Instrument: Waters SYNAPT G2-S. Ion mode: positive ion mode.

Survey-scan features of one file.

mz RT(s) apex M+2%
457.2302 509 6.8e3 -
128.0621 509 4.5e3 -
115.0541 509 3.1e3 -
131.0854 509 2.8e3 -
129.0689 509 2.1e3 -
520.3375 512 6.3e6 -
544.3369 512 4.5e6 -
184.0732 512 1.0e6 1
542.3189 512 9.5e5 -
566.3186 512 5.1e5 -
502.2901 512 3.2e5 -
361.2724 512 2.8e5 -
483.2459 512 5.9e4 -
337.2726 512 4.2e4 -
524.2721 512 3.3e4 -
124.9998 512 3.0e4 -
240.0993 512 2.6e4 -
269.2253 512 6.9e3 -
258.1091 512 4.4e3 -
203.1792 512 4.2e3 -
485.2841 512 2.4e3 -
528.3060 517 3.9e5 -
478.2907 517 1.4e5 -
104.1072 517 2.5e4 -
577.3895 521 2.7e4 -
572.4330 521 1.0e4 -
568.3348 525 6.0e5 -
508.3376 525 1.6e5 5
504.3059 525 6.8e4 -
401.2859 525 3.9e4 -
357.2600 525 3.5e4 -
445.3115 525 3.3e4 -
489.3371 525 2.8e4 -
533.3634 525 2.2e4 -
313.2339 525 2.1e4 -
466.2897 525 9.9e3 -
269.2082 525 9.8e3 -
528.4080 525 7.9e3 -
124.9646 525 7.7e3 -
559.3191 525 2.5e3 -
102.9544 525 2.1e3 -
303.2309 530 6.0e4 -
365.1348 530 5.3e4 -
343.2234 530 1.3e4 -
322.2708 530 6.2e3 -
327.2302 530 5.4e3 -
293.2074 530 2.5e3 -
496.3376 534 3.9e6 -
454.2908 534 7.4e5 -
518.3191 534 6.1e5 -
313.2728 534 1.4e5 -
478.3269 534 9.0e4 -
459.2460 534 6.8e4 -
314.0284 534 1.2e4 -
399.3247 534 2.4e3 -
530.3215 539 8.7e4 -
572.3679 539 6.9e4 -
104.1071 539 3.1e4 -
335.2757 539 1.1e4 -
317.2079 539 5.8e3 -
320.2550 539 4.6e3 -
140.0682 539 2.1e3 -
522.3531 542 5.1e6 5
480.3063 542 1.2e6 -
544.3346 542 7.2e5 -
504.3422 542 9.9e4 -
560.3085 542 9.9e4 -
502.2880 542 9.5e4 -
485.2613 542 7.9e4 -
301.2153 542 5.4e4 -
301.1402 542 2.1e4 -
644.2585 542 1.4e4 -
265.2523 542 5.2e3 -
465.2837 547 5.9e3 -
587.3528 547 3.6e3 -
422.2944 547 2.4e3 -
548.3681 551 2.3e5 -
580.3580 551 9.6e4 -
538.3111 551 2.7e4 -
445.2863 551 1.4e4 -
397.2939 551 1.0e4 -
345.2401 551 9.5e3 -
441.2605 551 8.2e3 -
531.3611 551 3.5e3 -
510.3531 555 7.4e5 -
594.3738 555 5.4e4 -
473.3426 555 2.5e4 -
429.3168 555 2.2e4 -
766.5263 555 1.6e4 -
561.3946 555 1.5e4 -
607.3782 555 8.6e3 -
321.2397 555 6.1e3 -
283.2240 555 5.4e3 -
327.2494 555 2.4e3 -
133.0861 555 2.0e3 -
463.3011 560 1.8e5 -
507.3270 560 1.2e5 -
536.3683 560 4.3e4 -
621.3932 560 9.3e3 -
313.2130 560 7.3e3 -
629.3924 560 2.9e3 -
607.8840 560 2.2e3 -
291.2293 560 2.1e3 -
575.3896 560 1.9e3 -
813.6803 564 4.1e4 -
369.3505 564 2.1e4 -
787.6643 564 2.0e4 -
815.6939 564 2.0e4 17
350.2658 564 9.2e3 -
811.6631 564 6.9e3 -
801.6790 564 6.9e3 -
760.5808 564 6.2e3 -
764.5182 564 5.1e3 -
788.6117 564 4.9e3 -
786.5960 564 4.6e3 -
398.3392 564 4.0e3 -
604.9035 564 3.4e3 -
722.6419 564 3.3e3 -
649.4287 564 3.1e3 -
264.2681 564 2.9e3 -
385.3308 564 2.9e3 -
800.6663 564 2.2e3 -
297.2396 569 3.8e4 -
285.2206 569 1.5e4 -
795.5398 569 1.3e4 -
519.3290 569 1.2e4 -
538.8647 569 9.5e3 -
453.2904 569 9.2e3 -
431.2774 569 7.6e3 -
497.3161 569 7.4e3 -
516.8522 569 7.3e3 -
785.6482 569 6.0e3 -
549.3289 569 5.2e3 -
409.2652 569 4.8e3 -
527.3171 569 4.1e3 -
305.2448 569 3.2e3 -
524.3696 572 7.7e6 7
546.3500 572 1.6e6 4
506.3582 572 2.2e5 -
482.3219 572 1.7e5 -
184.0731 572 8.6e4 -
464.3110 572 4.3e4 -
341.3039 572 3.4e4 -
839.5656 572 1.1e4 -
646.2743 572 9.9e3 -
790.5844 572 8.2e3 -
834.6098 572 7.7e3 -
811.5140 572 5.9e3 -
658.4040 572 5.8e3 -
441.2950 572 2.8e3 -
550.3836 577 3.9e5 -
504.3032 577 5.3e4 -
619.4352 577 3.5e4 -
575.4093 577 3.0e4 11
663.4611 577 2.7e4 -
614.4799 577 2.3e4 -
658.5060 577 2.1e4 -
341.2650 577 2.0e4 -
707.4873 577 1.9e4 -
570.4546 577 1.9e4 -
508.3371 577 1.8e4 -
702.5329 577 1.7e4 -
751.5129 577 1.6e4 -
679.4332 577 1.5e4 -
435.3028 577 1.5e4 -
385.2902 577 1.2e4 -
746.5582 577 1.1e4 -
635.4087 577 1.0e4 -
591.3831 577 8.2e3 -
526.2861 577 6.6e3 -
723.4613 577 6.5e3 -
327.2285 577 5.5e3 -
767.4875 577 4.7e3 -
694.6103 577 4.1e3 -
799.6662 577 3.7e3 -
279.0926 577 3.5e3 -
761.5833 577 3.5e3 -
598.4836 577 3.3e3 -
185.1146 577 1.9e3 -
672.4173 581 5.9e4 -
443.3321 581 4.9e4 -
399.3067 581 4.3e4 -
373.2100 581 4.3e4 -
487.3581 581 3.6e4 -
355.2808 581 3.4e4 -
531.3837 581 2.6e4 -
835.6626 581 1.4e4 -
526.4289 581 1.2e4 -
537.3299 581 1.2e4 -
170.0965 581 9.6e3 -
482.4020 581 8.3e3 -
377.3240 581 7.5e3 -
421.3502 581 7.2e3 -
503.3310 581 6.9e3 -
422.3814 581 6.7e3 -
631.3749 581 5.8e3 -
459.3047 581 5.7e3 -
575.2811 581 5.0e3 -
609.3904 581 5.0e3 -
415.2797 581 3.5e3 -
630.6143 581 3.5e3 -
730.5638 581 3.3e3 -
743.5620 581 3.1e3 -
787.6021 581 2.9e3 -
731.5769 581 2.0e3 -
311.2548 585 1.1e5 -
273.1669 585 2.4e3 -
689.5291 585 2.2e3 -
361.1459 585 1.9e3 -
269.2263 590 8.9e5 -
145.1012 590 2.4e4 -
175.1482 590 2.0e4 -
119.0858 590 1.7e4 -
303.2308 590 1.5e4 -
715.5402 590 1.5e4 36
687.5641 590 1.1e4 -
701.5341 590 1.0e4 -
133.1015 590 9.9e3 -
147.1170 590 9.4e3 -
719.5675 590 9.4e3 31
615.4736 590 9.2e3 -
808.5779 590 9.1e3 -
161.1326 590 8.2e3 -
735.5441 590 7.9e3 -
121.1015 590 7.6e3 -
685.5121 590 7.3e3 -
699.5642 590 7.3e3 -
809.6464 590 7.1e3 -
670.6080 590 6.6e3 -
725.5454 590 6.0e3 88
705.5728 590 5.9e3 -
118.0654 590 5.6e3 -
135.1170 590 5.3e3 -
109.1012 590 5.2e3 -
105.0699 590 5.1e3 -
551.3469 590 5.1e3 -
533.3777 590 5.0e3 -
559.3923 590 4.6e3 -
741.5427 590 4.4e3 -
734.5792 590 4.4e3 -
671.5698 590 4.3e3 -
123.1170 590 4.1e3 -
710.5811 590 4.1e3 -
704.5669 590 4.1e3 -
149.1327 590 4.1e3 -
686.4349 590 3.3e3 -
685.5505 590 3.3e3 -
833.6452 590 3.1e3 -
619.3071 590 3.0e3 -
687.5288 590 3.0e3 -
744.5692 590 2.8e3 -
807.6279 590 2.5e3 -
823.6623 590 2.4e3 -
643.5223 590 2.3e3 -
395.2393 590 2.1e3 -
311.1255 590 2.0e3 -
560.3658 593 1.4e5 -
282.2788 593 7.6e4 -
538.3840 593 5.7e4 -
804.5478 593 4.0e4 19
782.5657 593 2.5e4 14
576.3391 593 1.1e4 -
481.3122 593 4.4e3 -
831.5645 593 3.6e3 -
821.5280 593 1.9e3 -
250.1775 598 8.6e4 -
266.1724 598 4.9e4 -
362.3020 598 3.9e4 -
173.1324 598 3.0e4 -
163.1483 598 1.0e4 -
131.0857 598 7.8e3 -
282.2207 598 4.3e3 -
451.3015 598 2.1e3 -
217.1046 602 4.5e3 -
577.3417 607 3.9e3 -
775.5146 607 3.4e3 -
173.0786 607 3.1e3 -
215.1254 607 2.9e3 -
199.1804 607 2.6e3 -
317.1197 607 2.5e3 -
369.2970 610 4.0e4 -
413.3221 610 2.8e4 -
229.1408 610 5.8e3 -
171.1493 610 3.7e3 -
171.0996 610 1.9e3 -
724.6196 614 2.5e3 -
574.3814 618 3.3e4 -
703.5574 618 2.8e4 -
701.5424 618 1.7e4 -
465.3170 618 1.3e4 -
552.4000 618 9.9e3 -
735.5445 618 7.2e3 -
719.5690 618 6.8e3 -
719.5356 618 6.4e3 -
685.5492 618 6.2e3 43
727.5477 618 5.4e3 -
741.5411 618 4.8e3 -
743.5747 618 4.7e3 -
744.5775 618 4.4e3 -
711.5678 618 3.8e3 -
577.3680 618 3.5e3 -
717.5189 618 3.2e3 -
645.5387 618 3.0e3 -
688.5637 618 2.9e3 -
712.5979 618 2.2e3 -
729.5570 618 2.1e3 -
447.3051 622 2.7e3 -
810.5261 622 2.2e3 -
726.6359 622 2.0e3 -
284.2941 627 6.3e4 -
724.4436 627 3.1e4 -
383.3136 627 3.2e3 -
174.1278 627 1.9e3 -
310.3097 630 2.1e4 -
755.5906 635 2.3e4 15
771.5640 635 7.4e3 25
750.6340 635 5.3e3 14
125.0825 635 3.3e3 -
708.6235 635 2.9e3 -
593.3423 635 2.4e3 -
124.0870 639 1.0e4 -
778.6673 639 8.0e3 17
758.5650 639 5.7e3 18
413.2642 642 9.1e3 -
744.5791 642 5.2e3 -
780.5463 642 3.4e3 -
393.2960 647 2.8e4 -
711.5073 655 9.5e3 24
179.0638 655 3.0e3 -
718.6091 659 9.9e3 16
690.5777 659 7.5e3 17
687.4461 659 3.6e3 -
685.4293 659 3.1e3 -
695.5331 659 2.9e3 -
802.5339 659 2.6e3 -
338.3406 664 4.9e4 -
701.5419 664 3.2e3 -
780.5071 667 7.4e3 -
774.4972 667 7.1e3 -
803.5295 667 4.4e3 -
312.3254 671 2.2e4 -
758.4951 671 1.4e4 -
703.5027 671 1.2e4 -
717.5155 671 5.8e3 -
441.2948 671 4.3e3 -
761.5475 671 3.5e3 -
828.5507 676 1.1e4 -
607.3838 679 7.0e3 -
778.5338 692 1.3e4 -
800.5164 692 7.2e3 -
733.5393 692 3.5e3 -
816.4912 692 3.1e3 -
817.4902 692 3.0e3 -
708.5080 704 1.7e5 10
663.4502 704 1.7e5 11
685.4320 704 1.2e5 10
701.4056 704 4.5e4 18
607.3882 704 2.6e4 -
495.2637 704 2.1e4 -
551.3255 704 1.5e4 -
439.2021 704 1.1e4 -
736.5390 704 1.0e4 -
829.5273 704 2.6e3 -
764.5172 704 2.2e3 -
804.5494 708 8.7e4 13
826.5317 708 4.2e4 17
842.5051 708 1.8e4 -
830.5652 712 1.1e5 14
839.5385 712 2.0e3 -
767.4567 712 2.0e3 -
793.4738 716 2.7e3 -
719.5312 721 3.6e3 29
726.6350 728 3.2e3 17
703.5587 733 4.3e3 -
754.5333 736 5.7e3 -
776.5181 736 2.3e3 -
814.5326 741 3.4e3 -
664.4539 741 2.0e3 -
818.5646 744 5.9e3 -
840.5445 744 3.0e3 -
792.5493 749 6.8e3 -
815.5372 749 3.9e3 -
717.5138 749 3.1e3 -
701.5418 749 3.0e3 -
780.5494 753 1.8e5 -
802.5313 753 7.7e4 -
818.5052 753 3.7e4 -
742.5145 753 4.1e3 -
743.4582 753 3.0e3 -
756.5497 761 1.0e5 12
782.5635 761 1.0e5 10
730.5344 761 1.0e4 9
835.5915 761 3.5e3 -
768.5489 761 3.2e3 -
795.5692 761 2.3e3 -
807.5693 764 3.2e5 -
833.5844 764 5.9e4 -
829.0479 773 5.2e3 -
841.5520 778 3.0e3 -
694.6101 789 7.3e3 11
